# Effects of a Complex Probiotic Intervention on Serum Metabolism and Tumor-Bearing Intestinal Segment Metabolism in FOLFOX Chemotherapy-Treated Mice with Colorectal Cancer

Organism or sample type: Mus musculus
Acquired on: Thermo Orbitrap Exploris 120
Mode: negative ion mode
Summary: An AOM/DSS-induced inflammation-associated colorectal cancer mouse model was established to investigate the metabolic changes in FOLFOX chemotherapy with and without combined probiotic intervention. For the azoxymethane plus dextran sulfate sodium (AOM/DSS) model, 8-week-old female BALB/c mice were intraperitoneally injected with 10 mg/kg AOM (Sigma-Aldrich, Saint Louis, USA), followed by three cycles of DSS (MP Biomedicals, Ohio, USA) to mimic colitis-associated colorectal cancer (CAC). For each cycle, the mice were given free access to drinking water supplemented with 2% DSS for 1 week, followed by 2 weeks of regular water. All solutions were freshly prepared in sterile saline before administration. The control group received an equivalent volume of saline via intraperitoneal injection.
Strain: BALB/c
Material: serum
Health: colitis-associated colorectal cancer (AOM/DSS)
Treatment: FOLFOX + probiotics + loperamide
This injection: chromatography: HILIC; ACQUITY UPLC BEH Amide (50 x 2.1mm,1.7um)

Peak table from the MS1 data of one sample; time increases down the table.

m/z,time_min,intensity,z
459.295,0.67,1.1e6,-
101.060,0.67,1.0e6,-
355.087,0.67,1.0e6,-
239.077,0.67,9.6e5,-
970.609,0.67,8.8e5,-
914.549,0.67,7.4e5,1
215.013,0.67,7.3e5,-
531.271,0.67,6.7e5,-
962.631,0.67,6.7e5,-
145.014,0.67,6.3e5,-
994.614,0.67,5.3e5,-
937.610,0.67,5.3e5,-
233.029,0.67,5.0e5,-
97.040,0.67,4.3e5,-
957.627,0.67,3.8e5,-
268.154,0.67,3.7e5,-
140.986,0.67,3.6e5,-
978.615,0.67,3.4e5,-
162.055,0.67,3.4e5,-
86.024,0.67,3.3e5,-
968.588,0.67,3.1e5,-
211.133,0.67,3.0e5,-
399.184,0.68,1.8e6,1
290.062,0.68,1.7e6,-
986.636,0.68,1.5e6,1
299.076,0.68,1.0e6,-
511.253,0.68,1.0e6,-
461.310,0.68,1.0e6,-
369.299,0.68,9.4e5,-
1012.656,0.68,9.3e5,1
132.074,0.68,8.5e5,-
483.306,0.68,8.2e5,-
265.040,0.68,8.2e5,-
103.003,0.68,7.9e5,-
337.149,0.68,7.8e5,-
349.103,0.68,5.7e5,-
511.337,0.68,5.7e5,-
184.061,0.68,5.4e5,-
509.321,0.68,5.3e5,-
557.249,0.68,5.1e5,-
507.305,0.68,4.8e5,-
857.514,0.68,4.5e5,-
960.624,0.68,4.3e5,-
401.082,0.68,3.6e5,-
393.227,0.68,3.2e5,-
249.024,0.68,2.9e5,-
255.061,0.68,2.6e5,-
172.957,0.70,1.0e6,-
270.170,0.70,9.7e5,-
455.140,0.70,5.8e5,-
387.176,0.70,5.5e5,-
309.069,0.70,5.4e5,-
331.077,0.70,5.3e5,-
447.204,0.70,4.6e5,-
520.245,0.70,3.7e5,-
335.133,0.70,2.7e5,-
187.133,0.71,1.2e6,-
926.607,0.71,7.5e5,1
871.687,0.71,6.4e5,1
325.043,0.71,2.9e5,-
453.187,0.71,2.3e5,-
241.216,0.71,2.0e5,-
932.581,0.71,1.9e5,-
789.610,0.71,1.8e5,-
196.993,0.71,1.5e5,-
232.924,0.72,4.5e5,-
151.061,0.72,4.1e5,-
860.600,0.72,3.4e5,-
367.284,0.72,2.3e5,-
403.159,0.72,2.2e5,-
250.967,0.72,2.2e5,-
112.015,0.72,1.9e5,-
95.980,0.72,1.6e5,-
411.321,0.72,1.5e5,-
427.268,0.72,1.4e5,-
498.288,0.73,8.8e5,-
325.183,0.73,3.8e5,-
267.071,0.73,2.7e5,-
309.118,0.73,2.7e5,-
335.151,0.73,2.4e5,-
337.235,0.73,2.0e5,-
420.222,0.73,1.7e5,-
162.982,0.73,1.6e5,-
368.082,0.73,1.6e5,-
233.154,0.73,1.4e5,-
901.542,0.74,5.8e5,-
91.055,0.74,5.4e5,-
180.033,0.74,5.3e5,-
751.440,0.74,4.5e5,-
511.303,0.74,4.0e5,1
135.045,0.74,2.3e5,-
313.092,0.74,2.3e5,-
928.583,0.74,2.2e5,-
324.178,0.74,1.6e5,-
315.082,0.75,8.9e5,-
140.010,0.75,6.3e5,-
249.061,0.75,2.0e5,-
183.015,0.75,1.9e5,-
97.004,0.75,1.6e5,-
172.036,0.75,1.5e5,-
783.515,0.75,1.4e5,-
683.099,0.75,1.3e5,-
887.556,0.75,1.2e5,-
240.035,0.76,5.4e5,-
363.072,0.76,2.1e5,-
858.579,0.76,1.7e5,-
297.152,0.76,1.1e5,-
94.065,0.76,9.4e4,-
507.271,0.77,1.8e6,1
896.598,0.77,5.3e5,-
789.574,0.77,3.6e5,-
778.535,0.77,3.6e5,1
898.614,0.77,1.9e5,-
926.567,0.77,1.8e5,-
251.014,0.77,1.8e5,-
835.584,0.77,1.8e5,-
765.455,0.77,1.7e5,-
93.841,0.77,1.5e5,-
276.035,0.77,1.5e5,-
942.544,0.77,1.2e5,-
429.193,0.77,1.1e5,-
765.525,0.78,2.2e5,-
235.045,0.78,1.1e5,-
833.568,0.78,1.0e5,-
904.529,0.78,9.8e4,-
184.051,0.78,9.7e4,-
187.041,0.78,9.1e4,-
250.056,0.78,9.1e4,-
102.019,0.79,7.6e5,-
892.562,0.79,6.6e5,1
218.045,0.79,4.9e5,-
920.597,0.79,4.5e5,1
871.582,0.79,3.2e5,-
133.050,0.79,2.5e5,-
982.596,0.79,2.4e5,1
806.595,0.79,1.4e5,-
777.456,0.79,1.4e5,-
897.666,0.79,1.2e5,-
157.050,0.79,1.2e5,-
96.956,0.79,9.8e4,-
93.953,0.79,8.2e4,-
190.035,0.81,1.5e6,-
99.008,0.81,1.4e6,-
483.271,0.81,4.8e5,1
897.602,0.81,3.2e5,-
752.444,0.81,2.6e5,-
137.035,0.81,2.5e5,-
956.576,0.81,2.2e5,1
792.530,0.81,1.7e5,-
850.598,0.81,1.7e5,-
118.992,0.81,1.3e5,-
132.867,0.81,1.2e5,-
383.290,0.81,1.2e5,-
227.016,0.81,1.2e5,-
591.352,0.81,9.1e4,-
355.051,0.81,6.8e4,-
253.030,0.82,1.4e6,1
287.015,0.82,6.1e5,-
255.046,0.82,5.0e5,-
868.563,0.82,4.2e5,1
899.680,0.82,2.7e5,1
147.946,0.82,2.1e5,-
162.939,0.82,1.5e5,-
262.027,0.82,1.1e5,-
213.983,0.82,9.1e4,-
364.051,0.82,8.9e4,-
210.982,0.82,8.5e4,-
236.004,0.83,1.0e6,-
423.183,0.83,5.9e5,1
239.091,0.83,3.7e5,-
293.050,0.83,2.2e5,-
790.577,0.83,1.9e5,-
998.568,0.83,1.3e5,-
863.580,0.83,1.3e5,-
211.097,0.83,1.3e5,-
970.536,0.83,1.3e5,-
754.536,0.83,9.9e4,-
218.988,0.83,8.9e4,-
173.008,0.84,1.3e6,1
341.268,0.84,1.2e6,-
339.253,0.84,7.8e5,-
171.986,0.84,6.3e5,-
244.997,0.84,5.2e5,-
321.136,0.84,4.9e5,-
870.576,0.84,3.5e5,-
135.066,0.84,3.4e5,-
432.222,0.84,2.2e5,-
753.454,0.84,1.9e5,1
87.015,0.84,1.8e5,-
503.157,0.84,1.5e5,-
165.019,0.84,1.5e5,-
255.122,0.84,1.3e5,-
417.138,0.84,1.3e5,-
517.388,0.84,1.2e5,-
416.227,0.84,1.1e5,-
344.959,0.84,1.1e5,-
153.055,0.84,9.9e4,-
787.538,0.84,9.7e4,-
209.006,0.84,9.1e4,-
263.967,0.84,8.8e4,-
353.232,0.85,1.8e6,1
261.024,0.85,1.0e6,-
280.066,0.85,9.5e5,1
195.087,0.85,4.9e5,-
143.071,0.85,4.6e5,-
331.190,0.85,3.8e5,-
127.001,0.85,3.3e5,-
307.004,0.85,2.4e5,-
972.550,0.85,1.3e5,1
432.975,0.85,1.3e5,-
144.967,0.85,1.2e5,-
267.060,0.85,1.1e5,-
578.375,0.85,9.6e4,-
169.011,0.86,1.6e6,-
399.183,0.86,1.5e6,1
99.008,0.86,1.3e6,-
212.980,0.86,1.2e6,-
228.160,0.86,9.4e5,-
200.128,0.86,6.1e5,-
174.055,0.86,5.0e5,-
184.985,0.86,3.8e5,-
227.091,0.86,3.3e5,-
272.992,0.86,3.2e5,-
299.185,0.86,2.6e5,-
300.986,0.86,2.3e5,-
187.959,0.86,1.9e5,-
319.121,0.86,1.8e5,-
170.996,0.86,1.7e5,-
322.977,0.86,1.4e5,-
285.009,0.86,1.2e5,-
257.014,0.86,1.2e5,-
319.957,0.86,1.0e5,-
279.034,0.87,1.4e6,1
257.175,0.87,5.4e5,-
327.253,0.87,3.9e5,-
208.028,0.87,1.2e5,-
641.088,0.87,1.2e5,-
130.022,0.87,1.2e5,-
376.183,0.87,1.1e5,-
291.962,0.87,1.1e5,-
214.978,0.87,9.4e4,-
301.092,0.88,3.7e5,-
389.107,0.88,2.6e5,-
257.077,0.88,1.5e5,-
295.066,0.88,1.1e5,-
173.118,0.90,1.4e6,1
210.043,0.90,3.2e5,-
361.113,0.90,3.0e5,-
417.025,0.90,2.9e5,-
294.929,0.90,1.7e5,-
433.000,0.90,1.7e5,-
314.063,0.90,1.6e5,-
259.190,0.90,1.4e5,-
229.019,0.90,1.4e5,-
118.014,0.90,1.1e5,-
542.997,0.90,1.0e5,-
190.050,0.90,8.6e4,-
191.019,0.91,1.8e6,-
324.064,0.91,2.7e5,-
329.232,0.91,2.4e5,-
930.592,0.91,2.3e5,1
411.009,0.91,1.7e5,-
899.529,0.91,1.4e5,-
237.061,0.92,1.7e6,1
323.002,0.92,7.0e5,-
297.982,0.92,6.1e5,-
543.022,0.92,5.4e5,1
527.048,0.92,4.8e5,1
533.976,0.92,4.7e5,-
558.996,0.92,2.0e5,-
296.956,0.92,1.8e5,-
395.098,0.92,1.2e5,-
126.019,0.92,1.2e5,-
407.980,0.92,1.1e5,-
391.284,0.92,9.1e4,-
786.505,0.92,7.7e4,-
329.010,0.92,7.6e4,-
954.590,0.93,2.0e6,1
129.019,0.93,2.0e6,-
637.071,0.93,1.8e6,1
282.008,0.93,1.8e6,1
982.621,0.93,1.7e6,1
154.025,0.93,1.6e6,1
956.604,0.93,1.5e6,1
669.019,0.93,7.9e5,1
1006.620,0.93,4.1e5,1
121.999,0.93,3.5e5,-
902.544,0.93,3.2e5,1
889.039,0.93,3.0e5,-
978.588,0.93,2.8e5,1
873.065,0.93,2.7e5,-
1030.619,0.93,2.6e5,1
1009.704,0.93,2.5e5,1
738.023,0.93,2.4e5,-
335.078,0.93,2.2e5,-
753.996,0.93,2.1e5,-
127.014,0.93,2.1e5,-
857.091,0.93,1.8e5,-
1174.611,0.93,1.6e5,-
287.961,0.93,1.5e5,-
349.057,0.93,1.3e5,-
296.984,0.93,1.3e5,-
179.996,0.93,1.1e5,-
85.066,0.93,1.1e5,-
518.002,0.94,1.2e6,1
502.028,0.94,7.9e5,1
1002.589,0.94,4.7e5,1
285.963,0.94,3.9e5,-
139.002,0.94,3.3e5,-
281.088,0.94,3.3e5,-
980.603,0.94,3.1e5,1
899.595,0.94,2.3e5,1
618.953,0.94,2.0e5,-
456.990,0.94,1.5e5,-
383.014,0.94,1.5e5,-
138.019,0.94,1.5e5,-
377.195,0.94,1.3e5,-
411.039,0.94,1.3e5,-
393.028,0.94,1.1e5,-
337.039,0.94,1.1e5,-
1005.671,0.94,9.9e4,-
116.043,0.94,9.5e4,-
105.019,0.94,8.4e4,-
206.012,0.95,3.5e5,-
424.086,0.95,3.2e5,-
117.928,0.95,1.8e5,-
254.989,0.95,1.6e5,-
382.959,0.95,1.5e5,-
440.060,0.95,1.4e5,-
344.984,0.95,1.3e5,-
561.254,0.95,1.3e5,-
389.031,0.95,1.3e5,-
112.051,0.95,1.3e5,-
390.954,0.95,1.2e5,-
515.027,0.95,1.2e5,-
297.242,0.95,1.0e5,-
896.526,0.95,9.7e4,-
499.054,0.95,8.8e4,-
128.046,0.95,8.1e4,-
389.057,0.95,7.3e4,-
617.271,0.96,6.3e5,1
186.987,0.96,2.8e5,-
577.373,0.96,2.6e5,-
602.979,0.96,2.1e5,-
554.314,0.96,2.0e5,1
355.019,0.96,1.7e5,-
1003.658,0.96,1.5e5,1
422.980,0.96,1.2e5,-
165.040,0.96,1.1e5,-
467.936,0.96,1.0e5,-
295.007,0.96,1.0e5,-
330.037,0.96,7.7e4,-
201.131,0.96,7.7e4,-
375.180,0.97,4.3e5,-
137.986,0.97,4.1e5,-
597.302,0.97,1.6e5,-
296.926,0.97,1.4e5,-
106.041,0.97,1.3e5,-
192.022,0.97,1.3e5,-
171.052,0.97,1.3e5,-
114.936,0.97,1.2e5,-
794.586,0.97,9.5e4,-
206.048,0.97,9.4e4,-
205.159,0.98,3.4e5,-
290.087,0.98,2.4e5,-
364.220,0.98,2.0e5,-
262.092,0.98,1.8e5,-
341.109,0.98,1.7e5,-
337.075,0.98,1.7e5,-
345.118,0.98,1.7e5,-
583.223,0.98,1.6e5,-
366.985,0.98,1.3e5,-
426.212,0.98,1.0e5,-
112.040,0.98,9.5e4,-
216.077,0.98,9.4e4,-
483.910,0.98,9.2e4,-
473.201,0.98,8.6e4,-
186.055,0.98,8.4e4,-
149.944,0.98,8.2e4,-
146.024,0.98,6.6e4,-
202.071,0.99,1.3e6,1
205.069,0.99,4.1e5,-
382.113,0.99,1.7e5,-
149.027,0.99,1.4e5,-
895.581,0.99,8.3e4,-
143.107,0.99,7.0e4,-
191.038,0.99,6.9e4,-
187.051,0.99,6.6e4,-
267.107,1.01,4.8e5,-
445.206,1.01,3.0e5,-
265.066,1.01,2.5e5,-
227.053,1.01,2.0e5,-
145.050,1.01,1.5e5,-
448.181,1.01,1.5e5,-
238.048,1.01,1.3e5,-
199.170,1.01,1.0e5,-
765.506,1.01,9.9e4,-
179.038,1.01,9.1e4,-
226.047,1.01,7.7e4,-
593.271,1.01,7.5e4,-
